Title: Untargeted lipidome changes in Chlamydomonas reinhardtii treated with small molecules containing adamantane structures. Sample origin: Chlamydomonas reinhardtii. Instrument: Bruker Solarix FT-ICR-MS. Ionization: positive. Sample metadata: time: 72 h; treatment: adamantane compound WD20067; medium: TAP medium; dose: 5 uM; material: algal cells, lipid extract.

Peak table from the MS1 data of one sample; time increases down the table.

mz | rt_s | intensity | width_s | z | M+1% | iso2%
1936.435 | 1713 | 5.9e6 | 38 | - | - | -
737.742 | 1714 | 5.6e6 | 10 | - | - | -
904.772 | 1714 | 2.6e6 | 13 | 1 | 68 | -
736.226 | 1714 | 2.6e6 | 4 | - | - | -
737.294 | 1715 | 4.1e6 | 7 | 2 | 85 | -
1498.141 | 1715 | 7.0e6 | 40 | - | - | -
1500.150 | 1715 | 3.2e6 | 19 | - | - | -
245.870 | 1716 | 1.0e7 | 47 | - | - | -
381.267 | 1716 | 5.0e6 | 41 | 2 | 46 | -
931.581 | 1716 | 3.5e6 | 32 | - | - | -
1473.920 | 1716 | 2.6e6 | 35 | - | - | -
737.852 | 1716 | 2.3e6 | 9 | - | - | -
737.366 | 1717 | 1.0e7 | 49 | - | - | -
245.881 | 1717 | 8.6e6 | 19 | - | - | -
794.463 | 1717 | 4.9e6 | 43 | - | - | -
254.189 | 1717 | 2.7e6 | 39 | - | - | -
736.854 | 1717 | 2.2e6 | 38 | 3 | 84 | -
184.165 | 1717 | 9.5e6 | 3 | - | - | -
1499.154 | 1717 | 6.6e6 | 39 | - | - | -
1936.400 | 1717 | 5.8e6 | 7 | - | - | -
1932.235 | 1717 | 5.3e6 | 11 | - | - | -
823.655 | 1717 | 5.0e6 | 47 | 1 | 28 | -
381.805 | 1717 | 3.3e6 | 30 | - | - | -
1494.076 | 1717 | 2.0e6 | 5 | - | - | -
1471.911 | 1718 | 4.7e6 | 36 | - | - | -
736.809 | 1718 | 3.1e6 | 41 | 2 | 132 | -
736.085 | 1718 | 2.8e6 | 26 | 1 | 74 | -
368.802 | 1719 | 1.1e7 | 41 | - | - | -
736.334 | 1719 | 5.1e6 | 24 | - | - | -
739.576 | 1719 | 9.7e6 | 37 | - | - | -
736.309 | 1719 | 8.5e6 | 23 | 1 | 47 | -
739.445 | 1719 | 3.1e6 | 43 | - | - | -
245.887 | 1719 | 2.1e6 | 7 | - | - | -
368.755 | 1720 | 3.3e6 | 37 | - | - | -
1471.719 | 1721 | 6.8e6 | 45 | - | - | -
759.552 | 1721 | 3.4e6 | 78 | - | - | -
736.238 | 1721 | 3.4e6 | 18 | - | - | -
795.464 | 1721 | 2.3e6 | 49 | - | - | -
397.322 | 1721 | 2.2e6 | 30 | - | - | -
184.396 | 1722 | 6.9e6 | 11 | - | - | -
246.198 | 1722 | 3.2e6 | 46 | - | - | -
184.164 | 1723 | 1.1e7 | 4 | - | - | -
1472.724 | 1723 | 6.4e6 | 45 | 1 | 55 | -
153.981 | 1723 | 3.6e6 | 14 | - | - | -
153.977 | 1723 | 2.2e6 | 25 | - | - | -
739.546 | 1724 | 1.1e7 | 55 | - | - | -
184.396 | 1725 | 7.6e6 | 23 | - | - | -
821.487 | 1725 | 7.2e6 | 51 | 1 | 50 | -
410.839 | 1725 | 3.0e6 | 45 | - | - | -
368.352 | 1726 | 5.8e6 | 28 | - | - | -
184.405 | 1726 | 4.1e6 | 47 | - | - | -
184.400 | 1727 | 6.4e6 | 48 | - | - | -
1035.786 | 1727 | 3.9e6 | 11 | 1 | 41 | -
245.534 | 1728 | 1.0e7 | 8 | - | - | -
795.579 | 1728 | 8.4e6 | 55 | 1 | 30 | -
762.365 | 1728 | 3.0e6 | 21 | - | - | -
737.662 | 1729 | 9.4e6 | 23 | - | - | -
381.303 | 1729 | 5.8e6 | 21 | - | - | -
1035.892 | 1729 | 5.2e6 | 13 | 1 | 42 | -
184.164 | 1729 | 1.0e7 | 9 | - | - | -
1472.913 | 1730 | 5.0e6 | 33 | - | - | -
931.611 | 1730 | 2.8e6 | 8 | - | - | -
821.681 | 1731 | 1.1e7 | 9 | - | - | -
930.520 | 1731 | 5.1e6 | 59 | 1 | 54 | -
736.766 | 1731 | 4.7e6 | 52 | - | - | -
1928.105 | 1731 | 4.1e6 | 32 | - | - | -
1114.947 | 1731 | 3.0e6 | 15 | - | - | -
737.826 | 1731 | 2.3e6 | 6 | - | - | -
369.292 | 1731 | 8.9e6 | 56 | - | - | -
739.603 | 1731 | 6.0e6 | 65 | - | - | -
736.275 | 1731 | 4.5e6 | 28 | - | - | -
1458.866 | 1732 | 4.2e6 | 33 | - | - | -
397.312 | 1732 | 2.9e6 | 56 | 2 | 47 | -
1115.897 | 1732 | 2.1e6 | 10 | - | - | -
153.982 | 1733 | 4.7e6 | 7 | - | - | -
410.829 | 1733 | 4.8e6 | 70 | 2 | 52 | -
759.517 | 1733 | 3.5e6 | 61 | - | - | -
765.556 | 1733 | 2.6e6 | 54 | - | - | -
153.983 | 1734 | 4.3e6 | 17 | - | - | -
153.978 | 1734 | 2.5e6 | 14 | - | - | -
736.284 | 1735 | 4.7e6 | 5 | - | - | -
153.984 | 1735 | 3.7e6 | 13 | - | - | -
794.646 | 1735 | 7.8e6 | 18 | - | - | -
758.571 | 1735 | 2.9e6 | 19 | - | - | -
245.882 | 1735 | 2.5e6 | 9 | - | - | -
758.513 | 1736 | 7.0e6 | 66 | - | - | -
368.346 | 1736 | 4.7e6 | 29 | 2 | 32 | -
847.616 | 1736 | 4.1e6 | 72 | - | - | -
368.244 | 1737 | 8.4e6 | 11 | - | - | -
184.142 | 1737 | 4.2e6 | 21 | - | - | -
646.208 | 1737 | 2.5e6 | 8 | - | - | -
368.231 | 1738 | 2.4e6 | 11 | - | - | -
245.891 | 1738 | 2.2e6 | 19 | - | - | -
736.329 | 1739 | 9.0e6 | 9 | - | - | -
794.519 | 1739 | 5.3e6 | 107 | 1 | 51 | 16
736.752 | 1739 | 4.2e6 | 5 | - | - | -
711.558 | 1739 | 3.7e6 | 7 | - | - | -
397.297 | 1739 | 3.6e6 | 84 | 2 | 60 | -
736.266 | 1739 | 3.0e6 | 9 | - | - | -
1475.050 | 1739 | 2.6e6 | 6 | 1 | 37 | -
1458.779 | 1739 | 3.7e6 | 12 | - | - | -
245.853 | 1739 | 3.2e6 | 11 | - | - | -
930.578 | 1741 | 5.8e6 | 45 | 1 | 60 | -
736.740 | 1741 | 8.6e6 | 36 | - | - | -
736.346 | 1741 | 8.3e6 | 7 | - | - | -
736.702 | 1741 | 8.1e6 | 12 | - | - | -
822.683 | 1741 | 6.6e6 | 17 | - | - | -
736.226 | 1741 | 2.1e6 | 6 | - | - | -
369.302 | 1742 | 2.2e6 | 108 | - | - | -
646.640 | 1742 | 2.1e6 | 3 | - | - | -
821.546 | 1743 | 9.3e6 | 105 | 1 | 52 | -
930.605 | 1743 | 6.1e6 | 59 | 1 | 50 | -
930.442 | 1743 | 2.6e6 | 122 | - | - | -
796.624 | 1743 | 2.2e6 | 33 | - | - | -
410.813 | 1744 | 6.4e6 | 93 | 2 | 52 | -
646.277 | 1744 | 2.2e6 | 5 | - | - | -
736.721 | 1745 | 8.7e6 | 23 | - | - | -
736.312 | 1745 | 4.9e6 | 5 | - | - | -
762.661 | 1745 | 2.9e6 | 5 | - | - | -
646.233 | 1745 | 2.6e6 | 5 | - | - | -
645.767 | 1745 | 2.1e6 | 6 | - | - | -
646.698 | 1745 | 2.0e6 | 5 | - | - | -
1472.923 | 1745 | 2.4e6 | 10 | - | - | -
847.686 | 1745 | 2.2e6 | 3 | 1 | 63 | -
245.859 | 1746 | 6.4e6 | 92 | 3 | 22 | -
736.290 | 1747 | 2.7e6 | 21 | - | - | -
1498.070 | 1747 | 2.6e6 | 15 | - | - | -
710.544 | 1748 | 9.0e6 | 9 | 1 | 44 | -
184.159 | 1748 | 5.4e6 | 15 | - | - | -
794.643 | 1749 | 5.8e6 | 4 | - | - | -
368.245 | 1749 | 5.3e6 | 9 | - | - | -
1936.450 | 1749 | 5.9e6 | 14 | - | - | -
245.516 | 1749 | 3.9e6 | 15 | - | - | -
1459.790 | 1749 | 3.2e6 | 33 | - | - | -
847.666 | 1749 | 2.8e6 | 19 | - | - | -
737.730 | 1749 | 2.2e6 | 19 | - | - | -
381.324 | 1749 | 2.0e6 | 35 | 2 | 53 | -
737.695 | 1750 | 4.4e6 | 23 | - | - | -
153.984 | 1751 | 2.3e6 | 7 | - | - | -
1471.972 | 1751 | 3.4e6 | 7 | - | - | -
954.837 | 1751 | 3.0e6 | 7 | - | - | -
368.817 | 1752 | 4.9e6 | 22 | - | - | -
245.854 | 1752 | 2.0e6 | 19 | - | - | -
763.649 | 1753 | 2.3e6 | 11 | 1 | 47 | -
368.827 | 1753 | 3.5e6 | 12 | - | - | -
736.685 | 1754 | 9.0e6 | 8 | - | - | -
736.332 | 1754 | 5.2e6 | 21 | - | - | -
368.760 | 1754 | 2.8e6 | 24 | 2 | 26 | -
1259.743 | 1754 | 2.4e6 | 23 | - | - | -
955.843 | 1754 | 2.3e6 | 9 | - | - | -
710.557 | 1754 | 9.5e6 | 10 | 1 | 49 | 15
646.175 | 1754 | 2.6e6 | 5 | - | - | -
1472.965 | 1754 | 2.4e6 | 11 | 1 | 59 | -
646.643 | 1754 | 2.0e6 | 7 | - | - | -
245.556 | 1756 | 6.1e6 | 27 | - | - | -
1460.798 | 1756 | 2.2e6 | 14 | - | - | -
1458.789 | 1757 | 3.3e6 | 15 | - | - | -
1944.856 | 1757 | 2.9e6 | 13 | - | - | -
368.270 | 1758 | 6.0e6 | 18 | 1 | 10 | -
381.303 | 1758 | 3.5e6 | 138 | - | - | -
368.325 | 1759 | 1.0e7 | 5 | - | - | -
184.154 | 1759 | 6.7e6 | 8 | - | - | -
646.240 | 1759 | 2.3e6 | 5 | - | - | -
758.549 | 1760 | 5.7e6 | 95 | - | - | -
710.538 | 1761 | 7.6e6 | 7 | - | - | -
245.542 | 1762 | 9.6e6 | 4 | - | - | -
931.605 | 1762 | 2.3e6 | 29 | - | - | -
245.550 | 1764 | 8.9e6 | 20 | - | - | -
711.540 | 1764 | 3.7e6 | 9 | - | - | -
736.680 | 1764 | 5.5e6 | 27 | - | - | -
736.728 | 1764 | 4.3e6 | 17 | - | - | -
1471.936 | 1764 | 2.0e6 | 9 | - | - | -
1459.855 | 1766 | 2.8e6 | 15 | - | - | -
758.461 | 1766 | 2.3e6 | 113 | 1 | 55 | -
1932.305 | 1767 | 5.2e6 | 32 | - | - | -
245.555 | 1767 | 2.8e6 | 16 | - | - | -
368.252 | 1767 | 2.2e6 | 10 | - | - | -
710.555 | 1768 | 6.4e6 | 8 | - | - | -
1458.857 | 1768 | 3.2e6 | 17 | - | - | -
646.398 | 1768 | 2.4e6 | 5 | - | - | -
184.155 | 1769 | 2.9e6 | 11 | - | - | -
646.418 | 1770 | 2.8e6 | 6 | - | - | -
1473.020 | 1770 | 2.5e6 | 9 | - | - | -
245.520 | 1770 | 2.0e6 | 11 | - | - | -
368.270 | 1771 | 3.4e6 | 5 | - | - | -
368.308 | 1772 | 9.1e6 | 12 | - | - | -
245.538 | 1773 | 8.3e6 | 14 | - | - | -
735.558 | 1774 | 3.1e6 | 104 | - | - | -
646.380 | 1775 | 2.4e6 | 6 | - | - | -
1459.835 | 1776 | 2.7e6 | 11 | - | - | -
1928.111 | 1777 | 4.3e6 | 7 | - | - | -
736.733 | 1777 | 2.9e6 | 15 | - | - | -
710.552 | 1778 | 8.3e6 | 60 | 1 | 49 | 14
1928.149 | 1778 | 4.2e6 | 32 | - | - | -
788.596 | 1778 | 2.7e6 | 5 | 1 | 42 | -
1940.633 | 1778 | 4.7e6 | 7 | - | - | -
737.672 | 1778 | 2.1e6 | 37 | - | - | -
763.564 | 1779 | 8.4e6 | 7 | - | - | -
368.269 | 1781 | 3.4e6 | 12 | 1 | 14 | -
1924.011 | 1782 | 3.0e6 | 32 | - | - | -
795.638 | 1782 | 2.5e6 | 7 | - | - | -
1459.862 | 1782 | 2.1e6 | 7 | - | - | -
822.668 | 1784 | 5.0e6 | 10 | - | - | -
711.557 | 1784 | 4.1e6 | 45 | - | - | -
245.544 | 1784 | 2.5e6 | 5 | - | - | -
758.525 | 1786 | 2.2e6 | 6 | - | - | -
736.652 | 1787 | 4.4e6 | 6 | - | - | -
711.534 | 1787 | 3.0e6 | 11 | - | - | -
795.620 | 1789 | 3.0e6 | 11 | - | - | -
1458.806 | 1789 | 2.7e6 | 13 | 1 | 82 | -
737.467 | 1791 | 3.7e6 | 26 | - | - | -
368.320 | 1792 | 4.1e6 | 24 | 2 | 38 | -
930.550 | 1792 | 2.1e6 | 7 | - | - | -
821.627 | 1794 | 7.3e6 | 35 | - | - | -
1940.708 | 1794 | 4.6e6 | 13 | - | - | -
368.269 | 1794 | 2.8e6 | 5 | - | - | -
758.565 | 1794 | 2.6e6 | 5 | 1 | 57 | -
1936.495 | 1796 | 5.9e6 | 7 | - | - | -
1940.686 | 1796 | 4.7e6 | 7 | - | - | -
1460.816 | 1796 | 2.0e6 | 4 | - | - | -
1936.515 | 1796 | 5.8e6 | 12 | - | - | -
735.533 | 1796 | 2.4e6 | 10 | - | - | -
646.056 | 1796 | 2.0e6 | 3 | - | - | -
736.421 | 1798 | 7.4e6 | 15 | - | - | -
1932.332 | 1798 | 5.3e6 | 24 | - | - | -
1928.176 | 1798 | 4.5e6 | 24 | - | - | -
368.325 | 1799 | 2.7e6 | 14 | - | - | -
368.269 | 1799 | 2.6e6 | 4 | - | - | -
795.635 | 1799 | 2.1e6 | 28 | - | - | -
646.954 | 1800 | 2.3e6 | 5 | - | - | -
822.630 | 1801 | 3.5e6 | 29 | - | - | -
758.564 | 1802 | 2.5e6 | 5 | - | - | -
784.559 | 1802 | 2.4e6 | 3 | - | - | -
368.269 | 1802 | 2.3e6 | 7 | - | - | -
646.446 | 1803 | 2.7e6 | 6 | - | - | -
646.913 | 1803 | 2.1e6 | 7 | - | - | -
1936.499 | 1804 | 5.8e6 | 13 | - | - | -
1458.789 | 1805 | 2.4e6 | 11 | - | - | -
794.589 | 1806 | 3.2e6 | 18 | - | - | -
930.546 | 1806 | 2.0e6 | 8 | - | - | -
646.482 | 1808 | 2.7e6 | 7 | - | - | -
646.017 | 1808 | 2.2e6 | 6 | - | - | -
736.434 | 1811 | 6.3e6 | 18 | - | - | -
1924.035 | 1813 | 2.8e6 | 9 | - | - | -
368.316 | 1813 | 2.2e6 | 34 | - | - | -
646.493 | 1814 | 2.4e6 | 3 | - | - | -
734.532 | 1816 | 4.2e6 | 5 | - | - | -
1187.021 | 1817 | 2.2e6 | 19 | - | - | -
1924.076 | 1818 | 2.9e6 | 13 | - | - | -
646.563 | 1818 | 2.0e6 | 4 | - | - | -
738.557 | 1818 | 1.0e7 | 6 | 1 | 24 | -
1940.740 | 1818 | 4.5e6 | 13 | - | - | -
1944.951 | 1818 | 2.8e6 | 13 | - | - | -
748.487 | 1818 | 2.5e6 | 46 | - | - | -
764.577 | 1820 | 4.4e6 | 92 | - | - | -
711.534 | 1821 | 2.3e6 | 35 | - | - | -
765.579 | 1824 | 2.4e6 | 3 | - | - | -
1932.372 | 1824 | 5.2e6 | 13 | - | - | -
784.560 | 1824 | 2.6e6 | 5 | - | - | -
646.542 | 1824 | 2.2e6 | 7 | - | - | -
1936.547 | 1826 | 5.8e6 | 13 | - | - | -
748.507 | 1826 | 2.7e6 | 36 | - | - | -
794.630 | 1826 | 2.3e6 | 11 | - | - | -
821.624 | 1828 | 3.5e6 | 5 | - | - | -
734.535 | 1828 | 4.6e6 | 15 | - | - | -
1944.905 | 1829 | 2.9e6 | 11 | - | - | -
1940.696 | 1830 | 4.6e6 | 11 | - | - | -
646.493 | 1830 | 2.7e6 | 8 | - | - | -
646.958 | 1831 | 2.3e6 | 5 | - | - | -
646.029 | 1831 | 2.1e6 | 9 | - | - | -
735.537 | 1836 | 2.1e6 | 7 | - | - | -
821.624 | 1836 | 2.9e6 | 5 | - | - | -
646.554 | 1837 | 2.1e6 | 7 | - | - | -
794.611 | 1838 | 2.3e6 | 5 | - | - | -
646.494 | 1840 | 2.8e6 | 4 | - | - | -
646.028 | 1840 | 2.3e6 | 5 | - | - | -
1940.718 | 1842 | 4.6e6 | 7 | - | - | -
1940.693 | 1847 | 4.5e6 | 11 | - | - | -
647.189 | 1847 | 2.2e6 | 5 | - | - | -
1928.183 | 1849 | 4.2e6 | 13 | - | - | -
738.559 | 1850 | 6.1e6 | 7 | - | - | -
748.503 | 1850 | 2.3e6 | 9 | - | - | -
1936.515 | 1851 | 5.8e6 | 17 | - | - | -
1944.908 | 1851 | 2.8e6 | 7 | - | - | -
1932.325 | 1853 | 5.2e6 | 11 | - | - | -
764.590 | 1854 | 3.3e6 | 4 | - | - | -
647.021 | 1855 | 2.0e6 | 8 | - | - | -
748.487 | 1856 | 2.4e6 | 9 | - | - | -
1924.038 | 1858 | 3.0e6 | 24 | - | - | -
1944.882 | 1858 | 2.9e6 | 5 | - | - | -
646.581 | 1858 | 2.7e6 | 5 | - | - | -
647.048 | 1858 | 2.1e6 | 5 | - | - | -
1924.054 | 1858 | 2.9e6 | 24 | - | - | -
734.533 | 1860 | 3.4e6 | 11 | - | - | -
647.098 | 1861 | 2.0e6 | 11 | - | - | -
735.555 | 1862 | 2.1e6 | 48 | - | - | -
1932.297 | 1866 | 5.4e6 | 7 | - | - | -
710.529 | 1866 | 2.6e6 | 35 | - | - | -
1928.141 | 1867 | 4.3e6 | 7 | - | - | -
1944.926 | 1868 | 2.9e6 | 24 | - | - | -
784.559 | 1869 | 2.4e6 | 13 | - | - | -
646.512 | 1872 | 2.6e6 | 7 | - | - | -
646.566 | 1873 | 2.5e6 | 3 | - | - | -
748.501 | 1876 | 3.0e6 | 19 | - | - | -
646.443 | 1876 | 2.3e6 | 5 | - | - | -
646.535 | 1881 | 2.6e6 | 4 | - | - | -
1940.715 | 1884 | 4.5e6 | 29 | - | - | -
738.573 | 1884 | 3.9e6 | 3 | - | - | -
724.544 | 1884 | 2.5e6 | 27 | - | - | -
1936.523 | 1885 | 5.9e6 | 29 | - | - | -
1928.192 | 1885 | 4.3e6 | 29 | - | - | -
1932.364 | 1887 | 5.2e6 | 10 | - | - | -
1940.730 | 1887 | 4.6e6 | 10 | - | - | -
646.984 | 1887 | 2.1e6 | 9 | - | - | -
646.462 | 1888 | 2.6e6 | 5 | - | - | -
1936.537 | 1890 | 5.8e6 | 10 | - | - | -
1928.208 | 1890 | 4.1e6 | 10 | - | - | -
1944.940 | 1890 | 2.9e6 | 10 | - | - | -
748.498 | 1890 | 2.4e6 | 35 | - | - | -
646.504 | 1893 | 2.4e6 | 3 | - | - | -
1928.159 | 1899 | 4.1e6 | 12 | - | - | -
764.574 | 1901 | 2.0e6 | 13 | - | - | -
646.442 | 1902 | 2.8e6 | 7 | - | - | -
1932.313 | 1903 | 5.2e6 | 12 | - | - | -
1944.885 | 1903 | 3.0e6 | 13 | - | - | -
1924.035 | 1905 | 2.9e6 | 7 | - | - | -
1944.904 | 1905 | 2.8e6 | 7 | - | - | -
763.545 | 1909 | 3.2e6 | 39 | - | - | -
646.921 | 1909 | 2.3e6 | 4 | - | - | -
645.993 | 1909 | 2.2e6 | 6 | - | - | -
724.568 | 1913 | 3.1e6 | 65 | - | - | -
1944.959 | 1913 | 2.8e6 | 3 | - | - | -
802.603 | 1914 | 2.0e6 | 77 | - | - | -
1924.086 | 1915 | 3.0e6 | 4 | - | - | -
724.541 | 1915 | 2.4e6 | 7 | 1 | 50 | -
738.560 | 1922 | 2.7e6 | 4 | - | - | -
646.489 | 1925 | 2.8e6 | 12 | - | - | -
646.957 | 1925 | 2.1e6 | 10 | - | - | -
646.511 | 1930 | 2.7e6 | 6 | - | - | -
1928.169 | 1932 | 4.3e6 | 35 | - | - | -
646.591 | 1936 | 2.4e6 | 7 | - | - | -
724.538 | 1941 | 2.4e6 | 8 | - | - | -
1940.689 | 1947 | 4.6e6 | 33 | - | - | -
763.576 | 1949 | 3.2e6 | 30 | - | - | -
1928.131 | 1950 | 4.2e6 | 5 | - | - | -
1944.867 | 1950 | 2.8e6 | 3 | - | - | -
1932.277 | 1952 | 5.3e6 | 17 | - | - | -
724.566 | 1952 | 3.2e6 | 172 | - | - | -
750.543 | 1953 | 2.2e6 | 31 | - | - | -
737.592 | 1954 | 2.8e6 | 7 | - | - | -
1923.982 | 1957 | 2.9e6 | 11 | - | - | -
646.444 | 1957 | 2.7e6 | 5 | - | - | -
1940.638 | 1960 | 4.6e6 | 14 | - | - | -
738.572 | 1961 | 3.2e6 | 40 | - | - | -
737.592 | 1963 | 2.7e6 | 4 | - | - | -
1944.848 | 1965 | 2.9e6 | 13 | - | - | -
646.592 | 1965 | 2.1e6 | 3 | - | - | -
734.536 | 1967 | 2.5e6 | 7 | - | - | -
737.592 | 1969 | 2.5e6 | 14 | - | - | -
1936.455 | 1973 | 5.7e6 | 10 | - | - | -
750.577 | 1973 | 4.4e6 | 90 | - | - | -
1928.127 | 1973 | 4.1e6 | 9 | - | - | -
1923.988 | 1975 | 2.9e6 | 10 | - | - | -
764.589 | 1979 | 2.1e6 | 7 | - | - | -
750.497 | 1981 | 2.4e6 | 163 | - | - | -
750.544 | 1981 | 2.6e6 | 24 | - | - | -
734.547 | 1982 | 2.7e6 | 86 | - | - | -
645.826 | 1982 | 2.1e6 | 12 | - | - | -
1936.429 | 1983 | 5.6e6 | 6 | - | - | -
1928.117 | 1984 | 4.1e6 | 9 | - | - | -
1944.830 | 1984 | 2.9e6 | 6 | - | - | -
738.572 | 1985 | 3.5e6 | 25 | - | - | -
737.535 | 1985 | 3.2e6 | 5 | - | - | -
1923.957 | 1987 | 2.9e6 | 6 | - | - | -
1936.457 | 1989 | 5.6e6 | 5 | - | - | -
737.591 | 1989 | 2.3e6 | 20 | - | - | -
646.734 | 1989 | 2.1e6 | 5 | - | - | -
1944.867 | 1992 | 2.9e6 | 25 | - | - | -
1923.992 | 1993 | 2.9e6 | 41 | - | - | -
737.535 | 1993 | 2.9e6 | 8 | - | - | -
764.588 | 1993 | 3.0e6 | 7 | - | - | -
734.536 | 1994 | 2.3e6 | 8 | - | - | -
738.578 | 1997 | 4.6e6 | 5 | - | - | -
646.351 | 1997 | 2.9e6 | 2 | - | - | -
646.817 | 1997 | 2.2e6 | 4 | - | - | -
750.543 | 1999 | 2.5e6 | 24 | - | - | -
764.594 | 1999 | 2.5e6 | 4 | - | - | -
1940.663 | 2000 | 4.6e6 | 17 | - | - | -
738.604 | 2000 | 2.6e6 | 10 | - | - | -
762.599 | 2001 | 2.1e6 | 17 | - | - | -
646.680 | 2003 | 2.1e6 | 7 | - | - | -
751.579 | 2003 | 2.1e6 | 142 | - | - | -
1936.431 | 2006 | 5.8e6 | 7 | - | - | -
1928.101 | 2006 | 4.2e6 | 7 | - | - | -
737.560 | 2006 | 4.0e6 | 6 | - | - | -
788.842 | 2006 | 2.9e6 | 7 | - | - | -
646.303 | 2006 | 2.7e6 | 4 | - | - | -
645.838 | 2006 | 2.1e6 | 3 | - | - | -
646.770 | 2006 | 2.0e6 | 6 | - | - | -
750.575 | 2008 | 4.4e6 | 80 | - | - | -
